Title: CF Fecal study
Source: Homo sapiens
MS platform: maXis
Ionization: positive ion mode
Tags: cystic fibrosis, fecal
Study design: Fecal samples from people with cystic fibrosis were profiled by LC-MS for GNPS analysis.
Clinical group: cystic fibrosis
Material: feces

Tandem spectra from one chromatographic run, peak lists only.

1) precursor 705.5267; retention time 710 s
mz:115.0739 int:6
mz:131.0859 int:7
mz:184.0722 int:6
mz:273.2071 int:4
mz:291.2255 int:5
mz:689.5482 int:6
mz:702.5065 int:8
mz:703.5190 int:8
mz:705.5247 int:100

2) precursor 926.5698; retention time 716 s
mz:99.0420 int:3
mz:133.0844 int:15
mz:144.0766 int:14
mz:149.0950 int:12
mz:150.1008 int:5
mz:155.0971 int:4
mz:166.0894 int:21
mz:177.1127 int:11
mz:178.1121 int:3
mz:179.1046 int:4
mz:188.1031 int:15
mz:199.1225 int:4
mz:201.1099 int:5
mz:203.1266 int:3
mz:210.1162 int:6
mz:221.1375 int:4
mz:232.1299 int:6
mz:249.1128 int:13
mz:254.1410 int:4
mz:265.1608 int:3
mz:276.1609 int:3
mz:282.1402 int:4
mz:289.1374 int:4
mz:293.1395 int:4
mz:513.3924 int:17
mz:514.3929 int:4
mz:519.2414 int:3
mz:557.4179 int:13
mz:558.4208 int:6
mz:559.4321 int:4
mz:921.9976 int:3
mz:922.6199 int:5
mz:923.6080 int:4
mz:924.0924 int:30
mz:924.5916 int:39
mz:926.5706 int:100

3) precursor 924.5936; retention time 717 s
mz:117.0886 int:7
mz:133.0850 int:51
mz:144.0771 int:44
mz:145.0483 int:10
mz:149.0956 int:48
mz:150.0971 int:11
mz:165.0882 int:12
mz:166.0899 int:46
mz:175.0966 int:11
mz:177.1106 int:29
mz:188.1016 int:31
mz:194.0851 int:9
mz:210.1117 int:14
mz:216.1047 int:8
mz:221.1392 int:19
mz:232.1280 int:16
mz:247.0964 int:12
mz:249.1115 int:26
mz:265.1604 int:7
mz:273.1120 int:22
mz:289.1392 int:8
mz:293.1393 int:35
mz:311.1539 int:7
mz:393.2049 int:9
mz:457.4027 int:8
mz:513.3907 int:35
mz:514.3964 int:11
mz:515.4045 int:8
mz:557.4188 int:62
mz:558.4257 int:30
mz:921.6110 int:54
mz:922.0060 int:26
mz:922.1124 int:29
mz:922.6087 int:21
mz:922.9889 int:13
mz:924.5917 int:100

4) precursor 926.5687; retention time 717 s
mz:99.0422 int:3
mz:133.0848 int:11
mz:134.0902 int:3
mz:144.0761 int:15
mz:149.0957 int:6
mz:157.0826 int:3
mz:166.0887 int:18
mz:177.1117 int:18
mz:188.1009 int:21
mz:210.1155 int:7
mz:221.1398 int:5
mz:232.1281 int:6
mz:247.0929 int:4
mz:249.1107 int:6
mz:254.1439 int:3
mz:265.1656 int:3
mz:273.1098 int:3
mz:293.1388 int:8
mz:294.1405 int:4
mz:311.1416 int:4
mz:353.2141 int:3
mz:413.3779 int:3
mz:440.3970 int:2
mz:513.3929 int:10
mz:514.4001 int:3
mz:557.4203 int:16
mz:558.4237 int:5
mz:559.4240 int:3
mz:609.2817 int:3
mz:922.0025 int:4
mz:922.1151 int:5
mz:922.6187 int:6
mz:923.1219 int:5
mz:924.0911 int:35
mz:924.5920 int:51
mz:926.5688 int:100

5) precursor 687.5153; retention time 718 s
mz:97.1048 int:5
mz:147.1150 int:5
mz:156.0406 int:5
mz:156.0721 int:8
mz:156.1577 int:5
mz:165.0903 int:6
mz:219.1339 int:5
mz:233.1722 int:8
mz:287.2256 int:7
mz:293.1719 int:6
mz:332.2331 int:8
mz:597.4847 int:6
mz:617.5076 int:7
mz:684.4847 int:7
mz:685.4979 int:49
mz:687.5154 int:100

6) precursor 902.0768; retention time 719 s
mz:117.0899 int:6
mz:131.0694 int:6
mz:133.0859 int:43
mz:134.0872 int:9
mz:144.0770 int:33
mz:145.0497 int:8
mz:149.0948 int:48
mz:155.0988 int:8
mz:163.1097 int:10
mz:166.0895 int:47
mz:175.0929 int:10
mz:177.1126 int:34
mz:179.1000 int:6
mz:188.1013 int:21
mz:210.1144 int:15
mz:221.1378 int:18
mz:232.1273 int:16
mz:233.0994 int:6
mz:247.0961 int:8
mz:249.1111 int:16
mz:250.1143 int:10
mz:260.1234 int:7
mz:273.1072 int:12
mz:293.1371 int:28
mz:513.3929 int:47
mz:514.3962 int:10
mz:557.4189 int:40
mz:558.4197 int:13
mz:559.4245 int:6
mz:569.3152 int:6
mz:731.5366 int:11
mz:732.5495 int:6
mz:789.4551 int:8
mz:899.5999 int:40
mz:900.1012 int:34
mz:902.0748 int:100

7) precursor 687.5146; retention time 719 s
mz:91.0547 int:6
mz:259.1568 int:5
mz:329.2469 int:9
mz:685.4976 int:80
mz:687.5146 int:100

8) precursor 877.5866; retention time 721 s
mz:113.0591 int:13
mz:117.0902 int:10
mz:124.0798 int:13
mz:133.0856 int:100
mz:144.0758 int:92
mz:145.0487 int:10
mz:149.0957 int:71
mz:150.1003 int:12
mz:155.0978 int:21
mz:159.1038 int:12
mz:165.0893 int:17
mz:166.0892 int:63
mz:175.0967 int:31
mz:177.1115 int:69
mz:179.0976 int:13
mz:188.1029 int:51
mz:189.0731 int:10
mz:210.1165 int:33
mz:221.1380 int:44
mz:232.1303 int:15
mz:233.1011 int:16
mz:249.1125 int:50
mz:254.1439 int:11
mz:273.1122 int:15
mz:279.2121 int:14
mz:283.1774 int:20
mz:289.1389 int:14
mz:293.1371 int:50
mz:294.1422 int:11
mz:309.1902 int:13
mz:391.1942 int:11
mz:513.3922 int:71
mz:514.3949 int:30
mz:557.4213 int:78
mz:558.4230 int:26
mz:877.5851 int:54

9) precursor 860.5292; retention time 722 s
mz:133.0856 int:7
mz:144.0765 int:10
mz:149.0968 int:7
mz:166.0896 int:10
mz:177.1112 int:5
mz:188.1026 int:8
mz:210.1140 int:4
mz:221.1386 int:1
mz:232.1306 int:1
mz:247.0931 int:1
mz:249.1113 int:5
mz:273.1108 int:1
mz:293.1382 int:5
mz:294.1386 int:2
mz:513.3917 int:6
mz:514.3977 int:2
mz:557.4179 int:9
mz:558.4215 int:6
mz:559.4249 int:1
mz:789.4406 int:2
mz:856.0693 int:2
mz:856.5861 int:2
mz:857.0746 int:2
mz:858.0516 int:31
mz:858.5535 int:33
mz:860.5295 int:100

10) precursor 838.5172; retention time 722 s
mz:99.0448 int:4
mz:113.0604 int:2
mz:131.0702 int:2
mz:133.0847 int:8
mz:144.0768 int:11
mz:145.0481 int:2
mz:149.0954 int:15
mz:150.1007 int:4
mz:166.0892 int:11
mz:177.1114 int:8
mz:188.1023 int:8
mz:210.1163 int:4
mz:221.1355 int:3
mz:232.1298 int:2
mz:247.0938 int:3
mz:249.1107 int:4
mz:250.1148 int:2
mz:293.1382 int:10
mz:309.1914 int:2
mz:513.3947 int:7
mz:514.3964 int:2
mz:557.4197 int:9
mz:558.4194 int:5
mz:834.5628 int:2
mz:835.0664 int:2
mz:835.9380 int:2
mz:836.0349 int:37
mz:836.5397 int:46
mz:838.5151 int:100

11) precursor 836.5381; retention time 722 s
mz:99.0431 int:4
mz:117.0927 int:4
mz:131.0678 int:7
mz:133.0858 int:32
mz:144.0761 int:16
mz:149.0960 int:29
mz:150.0985 int:6
mz:155.0979 int:4
mz:163.1089 int:4
mz:164.1116 int:4
mz:166.0886 int:19
mz:177.1131 int:21
mz:178.1166 int:4
mz:188.1030 int:16
mz:201.1120 int:4
mz:221.1366 int:10
mz:247.0955 int:8
mz:249.1117 int:15
mz:265.1645 int:5
mz:273.1076 int:9
mz:289.1328 int:7
mz:293.1360 int:17
mz:294.1400 int:7
mz:309.1898 int:4
mz:419.2203 int:4
mz:513.3926 int:23
mz:514.3977 int:9
mz:557.4193 int:20
mz:558.4211 int:9
mz:609.2864 int:5
mz:623.3525 int:5
mz:833.4818 int:5
mz:833.5577 int:26
mz:834.0568 int:25
mz:834.5630 int:13
mz:836.5413 int:100

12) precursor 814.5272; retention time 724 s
mz:99.0434 int:6
mz:124.0782 int:3
mz:133.0859 int:23
mz:144.0762 int:30
mz:145.0480 int:5
mz:145.0829 int:4
mz:149.0958 int:38
mz:155.0968 int:4
mz:163.1108 int:5
mz:166.0902 int:19
mz:177.1117 int:21
mz:179.0969 int:3
mz:188.1035 int:15
mz:203.1277 int:3
mz:210.1175 int:4
mz:221.1373 int:11
mz:247.0963 int:11
mz:249.1116 int:22
mz:265.1660 int:4
mz:293.1367 int:22
mz:294.1357 int:3
mz:513.3926 int:13
mz:514.3982 int:8
mz:557.4210 int:24
mz:558.4268 int:11
mz:559.4299 int:6
mz:601.3422 int:5
mz:653.3040 int:4
mz:745.4194 int:4
mz:805.5150 int:4
mz:806.0028 int:3
mz:806.5077 int:3
mz:811.5461 int:24
mz:812.0482 int:40
mz:812.5524 int:18
mz:814.5275 int:100

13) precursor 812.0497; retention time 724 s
mz:99.0454 int:26
mz:102.0668 int:11
mz:124.0785 int:10
mz:133.0858 int:80
mz:144.0766 int:90
mz:145.0488 int:16
mz:149.0960 int:100
mz:155.0974 int:15
mz:163.1121 int:11
mz:166.0901 int:54
mz:175.0935 int:13
mz:177.1118 int:76
mz:178.1134 int:10
mz:188.1028 int:41
mz:210.1142 int:25
mz:221.1372 int:30
mz:232.1283 int:15
mz:247.0963 int:14
mz:249.1094 int:47
mz:250.1149 int:11
mz:267.1195 int:10
mz:273.1121 int:10
mz:293.1385 int:61
mz:294.1400 int:12
mz:375.1973 int:10
mz:413.3766 int:16
mz:513.3927 int:43
mz:514.3940 int:20
mz:557.4208 int:80
mz:558.4242 int:26
mz:559.4218 int:9
mz:789.4424 int:12
mz:803.0272 int:10
mz:805.5045 int:12
mz:806.0120 int:15
mz:812.0479 int:78

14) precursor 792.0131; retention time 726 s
mz:99.0435 int:2
mz:133.0843 int:15
mz:144.0770 int:18
mz:149.0961 int:21
mz:150.0998 int:3
mz:163.1108 int:3
mz:166.0899 int:18
mz:177.1118 int:12
mz:179.0991 int:2
mz:188.1030 int:11
mz:210.1147 int:3
mz:221.1382 int:6
mz:232.1283 int:3
mz:247.0986 int:3
mz:249.1118 int:14
mz:250.1154 int:2
mz:273.1116 int:2
mz:279.1201 int:3
mz:293.1387 int:9
mz:294.1396 int:2
mz:309.1938 int:2
mz:413.3767 int:2
mz:513.3928 int:11
mz:514.3950 int:5
mz:557.4189 int:15
mz:558.4224 int:6
mz:653.3101 int:2
mz:781.0198 int:2
mz:781.5188 int:3
mz:783.4973 int:3
mz:783.9966 int:3
mz:784.4979 int:2
mz:789.4426 int:2
mz:789.5336 int:23
mz:790.0356 int:16
mz:792.0132 int:100

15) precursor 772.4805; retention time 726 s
mz:99.0432 int:3
mz:113.0599 int:2
mz:133.0854 int:6
mz:144.0768 int:8
mz:149.0956 int:9
mz:150.0996 int:1
mz:165.0890 int:2
mz:166.0897 int:7
mz:177.1109 int:9
mz:188.1028 int:4
mz:210.1157 int:1
mz:221.1369 int:2
mz:247.0973 int:2
mz:249.1115 int:7
mz:265.1659 int:2
mz:293.1382 int:6
mz:294.1427 int:2
mz:304.1511 int:1
mz:309.1931 int:2
mz:311.1468 int:1
mz:513.3931 int:6
mz:514.3947 int:2
mz:546.3000 int:2
mz:546.7922 int:1
mz:557.3208 int:3
mz:557.4182 int:7
mz:557.8224 int:2
mz:558.4192 int:4
mz:639.8263 int:1
mz:761.4942 int:1
mz:761.9832 int:1
mz:768.5188 int:2
mz:769.4987 int:1
mz:769.9975 int:29
mz:770.5013 int:25
mz:772.4769 int:100

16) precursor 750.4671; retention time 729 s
mz:133.0864 int:2
mz:144.0770 int:4
mz:149.0958 int:6
mz:166.0906 int:3
mz:177.1120 int:2
mz:249.1125 int:2
mz:293.1385 int:3
mz:513.3954 int:2
mz:557.4195 int:3
mz:739.4713 int:2
mz:739.9747 int:2
mz:747.9881 int:32
mz:748.4901 int:27
mz:750.4680 int:100

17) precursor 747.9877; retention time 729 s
mz:99.0433 int:2
mz:133.0859 int:8
mz:144.0766 int:10
mz:149.0959 int:13
mz:150.0988 int:1
mz:163.1116 int:2
mz:166.0891 int:8
mz:177.1120 int:9
mz:188.1024 int:4
mz:210.1158 int:2
mz:221.1379 int:3
mz:235.0957 int:1
mz:247.0953 int:2
mz:249.1123 int:8
mz:250.1154 int:1
mz:273.1133 int:1
mz:293.1393 int:8
mz:294.1389 int:1
mz:513.3936 int:7
mz:514.3965 int:2
mz:557.4211 int:8
mz:558.4241 int:3
mz:559.4268 int:2
mz:657.3682 int:1
mz:701.3936 int:2
mz:736.9973 int:2
mz:737.4960 int:2
mz:739.4717 int:5
mz:739.9761 int:3
mz:740.4723 int:2
mz:745.4183 int:2
mz:745.5104 int:16
mz:746.0116 int:12
mz:747.9899 int:100

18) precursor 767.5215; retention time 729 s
mz:99.0442 int:16
mz:113.0593 int:6
mz:131.0701 int:5
mz:133.0857 int:47
mz:144.0769 int:65
mz:145.0497 int:7
mz:149.0955 int:100
mz:150.0983 int:10
mz:155.0994 int:9
mz:163.1107 int:14
mz:166.0894 int:53
mz:177.1118 int:50
mz:179.1047 int:5
mz:188.1023 int:26
mz:189.0773 int:8
mz:191.1056 int:6
mz:193.1216 int:6
mz:210.1166 int:7
mz:221.1365 int:17
mz:247.0957 int:13
mz:249.1116 int:41
mz:250.1140 int:5
mz:273.1114 int:5
mz:293.1390 int:40
mz:294.1411 int:9
mz:513.3935 int:31
mz:514.3960 int:10
mz:557.4179 int:41
mz:558.4241 int:20
mz:745.4195 int:7
mz:759.0081 int:7
mz:759.5095 int:6
mz:760.0048 int:6
mz:761.4822 int:18
mz:761.9881 int:12
mz:767.5218 int:63

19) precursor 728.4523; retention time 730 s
mz:133.0859 int:1
mz:144.0760 int:3
mz:149.0960 int:4
mz:163.1108 int:1
mz:166.0894 int:2
mz:177.1118 int:1
mz:249.1118 int:2
mz:293.1379 int:2
mz:513.3925 int:2
mz:557.4196 int:2
mz:558.4207 int:1
mz:717.4600 int:2
mz:717.9605 int:2
mz:718.4578 int:1
mz:725.9744 int:23
mz:726.4755 int:20
mz:728.4537 int:100

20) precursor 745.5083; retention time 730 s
mz:99.0433 int:11
mz:133.0856 int:66
mz:144.0768 int:34
mz:145.0511 int:6
mz:149.0957 int:100
mz:150.0991 int:11
mz:157.0831 int:5
mz:163.1121 int:7
mz:165.0907 int:8
mz:166.0903 int:47
mz:175.0979 int:8
mz:177.1121 int:41
mz:179.1057 int:5
mz:188.1031 int:17
mz:189.1262 int:7
mz:210.1158 int:9
mz:221.1369 int:20
mz:233.1054 int:5
mz:247.0954 int:15
mz:249.1114 int:52
mz:254.1398 int:5
mz:289.1349 int:6
mz:293.1385 int:53
mz:294.1401 int:10
mz:513.3937 int:21
mz:514.3970 int:9
mz:557.4181 int:35
mz:558.4223 int:11
mz:657.3679 int:6
mz:699.3742 int:6
mz:701.3922 int:8
mz:736.9924 int:7
mz:739.4725 int:17
mz:739.9709 int:9
mz:740.4769 int:7
mz:745.5094 int:56

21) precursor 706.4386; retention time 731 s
mz:102.0655 int:2
mz:124.0789 int:1
mz:133.0856 int:4
mz:144.0766 int:6
mz:145.0470 int:2
mz:149.0951 int:8
mz:150.0985 int:3
mz:166.0898 int:4
mz:177.1114 int:7
mz:221.1353 int:2
mz:239.1469 int:2
mz:247.0948 int:1
mz:249.1107 int:3
mz:265.1645 int:2
mz:276.1590 int:2
mz:279.1223 int:1
mz:287.1701 int:2
mz:293.1362 int:5
mz:298.1719 int:2
mz:309.1900 int:3
mz:342.1877 int:2
mz:480.2612 int:2
mz:513.3937 int:5
mz:522.5237 int:2
mz:557.4186 int:2
mz:558.4280 int:3
mz:601.4495 int:2
mz:615.5020 int:2
mz:657.3783 int:2
mz:658.3680 int:1
mz:695.4438 int:2
mz:701.3964 int:2
mz:702.4573 int:1
mz:703.9599 int:18
mz:704.4625 int:16
mz:706.4384 int:100

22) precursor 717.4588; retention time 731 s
mz:111.0715 int:8
mz:133.0849 int:21
mz:144.0765 int:6
mz:149.0958 int:46
mz:150.0999 int:6
mz:155.0969 int:8
mz:163.1113 int:6
mz:165.0926 int:10
mz:166.0883 int:15
mz:175.0999 int:6
mz:177.1126 int:12
mz:188.1029 int:12
mz:221.1400 int:7
mz:249.1141 int:16
mz:274.1740 int:8
mz:276.1576 int:6
mz:282.2768 int:10
mz:293.1383 int:13
mz:298.1659 int:7
mz:301.1311 int:7
mz:304.1550 int:9
mz:306.2782 int:100
mz:307.2811 int:28
mz:313.2747 int:11
mz:314.2799 int:7
mz:370.1859 int:9
mz:439.3953 int:8
mz:499.7852 int:7
mz:502.2685 int:7
mz:511.2747 int:8
mz:513.3914 int:43
mz:514.3973 int:11
mz:557.4196 int:28
mz:558.4240 int:8
mz:702.4019 int:6
mz:714.9660 int:6

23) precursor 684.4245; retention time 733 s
mz:99.0454 int:3
mz:133.0849 int:3
mz:144.0766 int:5
mz:149.0960 int:9
mz:163.1132 int:1
mz:166.0902 int:3
mz:167.1029 int:1
mz:175.0939 int:1
mz:177.1109 int:6
mz:188.1017 int:3
mz:189.1246 int:1
mz:221.1394 int:2
mz:247.0939 int:2
mz:249.1124 int:5
mz:254.1459 int:2
mz:293.1357 int:5
mz:294.1414 int:1
mz:355.2607 int:2
mz:458.2405 int:3
mz:467.2392 int:1
mz:513.3926 int:5
mz:514.3987 int:4
mz:557.4198 int:3
mz:558.4225 int:2
mz:613.3365 int:2
mz:614.3495 int:1
mz:647.5203 int:2
mz:655.3568 int:1
mz:657.3651 int:1
mz:665.5341 int:1
mz:673.4299 int:3
mz:673.9336 int:3
mz:681.9456 int:19
mz:682.4490 int:27
mz:682.6374 int:2
mz:684.4250 int:100

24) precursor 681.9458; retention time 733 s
mz:99.0438 int:8
mz:133.0854 int:15
mz:134.0873 int:5
mz:144.0767 int:24
mz:149.0953 int:59
mz:150.0988 int:6
mz:163.1099 int:13
mz:166.0888 int:13
mz:177.1112 int:27
mz:188.1048 int:8
mz:199.1274 int:5
mz:221.1368 int:11
mz:247.0961 int:5
mz:249.1117 int:27
mz:293.1371 int:20
mz:294.1367 int:8
mz:295.1461 int:5
mz:455.7682 int:6
mz:458.2444 int:8
mz:458.7433 int:6
mz:513.3894 int:26
mz:514.3998 int:10
mz:557.4183 int:12
mz:565.4678 int:6
mz:613.3372 int:6
mz:655.3463 int:6
mz:657.3605 int:10
mz:665.5290 int:5
mz:671.4543 int:5
mz:671.9517 int:5
mz:673.4342 int:9
mz:673.9362 int:15
mz:674.4351 int:5
mz:679.4702 int:18
mz:679.9713 int:17
mz:681.9449 int:100

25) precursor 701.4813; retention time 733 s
mz:99.0437 int:16
mz:102.0668 int:16
mz:113.0593 int:9
mz:124.0788 int:7
mz:133.0858 int:67
mz:144.0763 int:41
mz:145.0498 int:7
mz:149.0959 int:100
mz:150.1010 int:12
mz:163.1119 int:17
mz:165.0919 int:9
mz:166.0893 int:37
mz:175.0949 int:14
mz:177.1118 int:39
mz:188.1047 int:14
mz:191.1048 int:9
mz:210.1167 int:9
mz:221.1362 int:18
mz:247.0965 int:17
mz:249.1120 int:57
mz:250.1154 int:10
mz:254.1411 int:7
mz:264.2687 int:19
mz:289.1321 int:12
mz:293.1381 int:71
mz:294.1411 int:12
mz:480.2521 int:9
mz:513.3939 int:31
mz:514.3974 int:15
mz:557.4183 int:34
mz:613.3417 int:8
mz:655.3566 int:7
mz:695.4446 int:32
mz:695.9473 int:15
mz:699.3774 int:10
mz:701.4808 int:65

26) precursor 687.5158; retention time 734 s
mz:355.2614 int:4
mz:684.4247 int:100
mz:684.9256 int:88
mz:685.4261 int:50
mz:685.4960 int:6
mz:685.9268 int:12
mz:687.5156 int:14

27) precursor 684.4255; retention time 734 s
mz:99.0442 int:3
mz:133.0859 int:5
mz:144.0766 int:7
mz:145.0478 int:1
mz:149.0955 int:13
mz:150.0992 int:2
mz:163.1130 int:1
mz:165.0901 int:1
mz:166.0901 int:3
mz:177.1117 int:5
mz:188.1034 int:2
mz:221.1179 int:1
mz:221.1386 int:2
mz:247.0973 int:1
mz:249.1117 int:5
mz:250.1154 int:1
mz:254.1396 int:1
mz:293.1389 int:6
mz:294.1415 int:2
mz:458.2401 int:2
mz:459.2454 int:1
mz:513.3939 int:3
mz:514.3943 int:2
mz:557.4176 int:4
mz:558.4205 int:2
mz:613.3408 int:1
mz:655.3534 int:1
mz:657.3660 int:1
mz:673.4317 int:4
mz:673.9326 int:2
mz:674.4373 int:1
mz:681.9462 int:22
mz:682.4484 int:23
mz:684.4256 int:100

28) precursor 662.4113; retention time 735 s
mz:99.0439 int:2
mz:133.0854 int:4
mz:144.0747 int:5
mz:149.0956 int:14
mz:153.0893 int:2
mz:163.1113 int:3
mz:166.0883 int:3
mz:177.1122 int:4
mz:210.1127 int:2
mz:221.1391 int:2
mz:247.0956 int:3
mz:249.1104 int:5
mz:250.1125 int:1
mz:254.1390 int:2
mz:265.1657 int:1
mz:276.1514 int:1
mz:283.1755 int:1
mz:293.1351 int:4
mz:294.1380 int:2
mz:298.1681 int:2
mz:348.1689 int:2
mz:436.2279 int:2
mz:436.7290 int:3
mz:445.2379 int:1
mz:513.3925 int:5
mz:514.3945 int:2
mz:557.4195 int:5
mz:569.3215 int:1
mz:611.3231 int:3
mz:651.4215 int:5
mz:651.4943 int:1
mz:651.9192 int:4
mz:655.3495 int:2
mz:659.9332 int:14
mz:660.4379 int:16
mz:662.4106 int:100

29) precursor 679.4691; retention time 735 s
mz:99.0432 int:12
mz:113.0579 int:10
mz:133.0859 int:55
mz:144.0761 int:39
mz:145.0475 int:11
mz:149.0952 int:100
mz:150.0988 int:11
mz:155.0980 int:10
mz:163.1104 int:17
mz:165.0923 int:14
mz:166.0897 int:24
mz:175.0959 int:9
mz:177.1113 int:37
mz:188.1032 int:10
mz:210.1159 int:13
mz:221.1166 int:9
mz:232.1300 int:8
mz:247.0961 int:8
mz:249.1104 int:62
mz:283.1721 int:11
mz:293.1372 int:51
mz:294.1406 int:14
mz:413.3791 int:11
mz:458.2440 int:16
mz:458.7462 int:8
mz:513.3936 int:19
mz:514.3950 int:12
mz:557.4219 int:25
mz:558.4213 int:9
mz:609.2830 int:8
mz:655.3521 int:11
mz:671.4563 int:14
mz:673.4377 int:22
mz:673.9359 int:28
mz:674.4304 int:10
mz:679.4740 int:32

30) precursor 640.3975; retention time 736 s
mz:99.0439 int:4
mz:133.0850 int:12
mz:144.0764 int:8
mz:149.0958 int:36
mz:165.0906 int:7
mz:166.0901 int:7
mz:177.1104 int:12
mz:188.1008 int:6
mz:199.1277 int:7
mz:210.1144 int:5
mz:221.1386 int:7
mz:242.2831 int:8
mz:249.1110 int:20
mz:254.1413 int:7
mz:257.0992 int:4
mz:276.1534 int:7
mz:293.1385 int:12
mz:364.2025 int:5
mz:377.1588 int:6
mz:414.2173 int:9
mz:415.2281 int:6
mz:425.2337 int:4
mz:513.3963 int:11
mz:514.3977 int:13
mz:525.2847 int:5
mz:557.4212 int:5
mz:567.3002 int:6
mz:603.4901 int:6
mz:611.3304 int:5
mz:629.4040 int:17
mz:629.9131 int:5
mz:637.4585 int:5
mz:637.5310 int:9
mz:637.9196 int:16
mz:638.4264 int:16
mz:640.3992 int:100

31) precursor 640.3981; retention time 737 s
mz:99.0455 int:3
mz:133.0878 int:4
mz:144.0767 int:10
mz:149.0961 int:21
mz:150.1002 int:4
mz:163.1088 int:4
mz:165.0891 int:3
mz:166.0904 int:4
mz:177.1097 int:5
mz:188.1031 int:4
mz:210.1129 int:5
mz:221.1205 int:3
mz:221.1403 int:4
mz:232.1284 int:4
mz:247.0940 int:3
mz:249.1125 int:11
mz:254.1409 int:3
mz:283.1756 int:4
mz:293.1393 int:5
mz:294.1412 int:3
mz:413.2105 int:3
mz:414.2126 int:8
mz:414.7156 int:4
mz:423.7236 int:4
mz:496.2534 int:4
mz:513.3920 int:8
mz:514.4049 int:5
mz:557.4191 int:5
mz:611.3174 int:5
mz:613.3468 int:5
mz:629.4033 int:9
mz:629.9043 int:8
mz:637.5234 int:3
mz:637.9194 int:18
mz:638.4208 int:26
mz:640.3976 int:100

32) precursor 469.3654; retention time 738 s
mz:203.0680 int:19
mz:214.2515 int:3
mz:215.2210 int:3
mz:466.4973 int:7
mz:466.5362 int:14
mz:467.4984 int:8
mz:467.5362 int:16
mz:469.3655 int:100

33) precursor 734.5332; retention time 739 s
mz:184.0742 int:8
mz:303.2269 int:4
mz:313.2747 int:4
mz:414.3056 int:6
mz:415.2990 int:17
mz:433.2310 int:5
mz:454.2898 int:6
mz:455.2910 int:5
mz:469.3142 int:4
mz:518.3936 int:6
mz:660.5039 int:5
mz:730.5244 int:8
mz:731.5417 int:15
mz:732.5371 int:10
mz:734.5358 int:100

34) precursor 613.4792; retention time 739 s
mz:133.0986 int:8
mz:144.0735 int:4
mz:149.0944 int:16
mz:163.1089 int:8
mz:166.0919 int:4
mz:177.1121 int:6
mz:232.1301 int:5
mz:254.1410 int:12
mz:293.1388 int:9
mz:377.1526 int:4
mz:390.2292 int:4
mz:392.7017 int:5
mz:421.1875 int:4
mz:474.2472 int:5
mz:513.3885 int:19
mz:514.3901 int:6
mz:526.2946 int:4
mz:567.2946 int:8
mz:611.3264 int:4
mz:611.4616 int:64
mz:613.4820 int:100

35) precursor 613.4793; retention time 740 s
mz:109.1026 int:10
mz:121.1020 int:7
mz:133.0853 int:9
mz:149.0976 int:21
mz:166.1023 int:9
mz:175.1128 int:5
mz:209.1191 int:5
mz:210.1133 int:6
mz:232.1294 int:10
mz:249.1112 int:6
mz:254.1427 int:5
mz:293.1343 int:13
mz:392.7050 int:6
mz:513.3887 int:9
mz:525.2802 int:8
mz:567.3038 int:6
mz:568.2956 int:5
mz:611.4649 int:72
mz:611.5381 int:13
mz:613.4783 int:100

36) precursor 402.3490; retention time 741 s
mz:109.0653 int:10
mz:136.0480 int:9
mz:137.0599 int:24
mz:138.0668 int:9
mz:151.0736 int:9
mz:163.0733 int:8
mz:177.0903 int:10
mz:191.1039 int:5
mz:360.2371 int:6
mz:402.3485 int:100

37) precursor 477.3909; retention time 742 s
mz:477.3918 int:100

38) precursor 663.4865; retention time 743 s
mz:128.0292 int:9
mz:152.0011 int:6
mz:334.2279 int:7
mz:383.1450 int:12
mz:417.2643 int:7
mz:421.2650 int:12
mz:435.2852 int:10
mz:439.2001 int:52
mz:495.2643 int:36
mz:496.2690 int:9
mz:551.3317 int:15
mz:576.4551 int:7
mz:577.4613 int:8
mz:601.4829 int:6
mz:607.3893 int:14
mz:608.3837 int:5
mz:645.4910 int:7
mz:660.5204 int:6
mz:661.4941 int:16
mz:663.4908 int:100

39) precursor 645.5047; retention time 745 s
mz:135.1187 int:11
mz:237.2216 int:10
mz:377.2755 int:6
mz:624.5111 int:6
mz:628.6041 int:7
mz:642.4730 int:11
mz:643.4913 int:100
mz:645.5029 int:51

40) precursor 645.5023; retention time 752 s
mz:235.1281 int:5
mz:351.2593 int:4
mz:391.2405 int:5
mz:642.4703 int:8
mz:643.4895 int:100
mz:643.6114 int:4
mz:645.5046 int:39
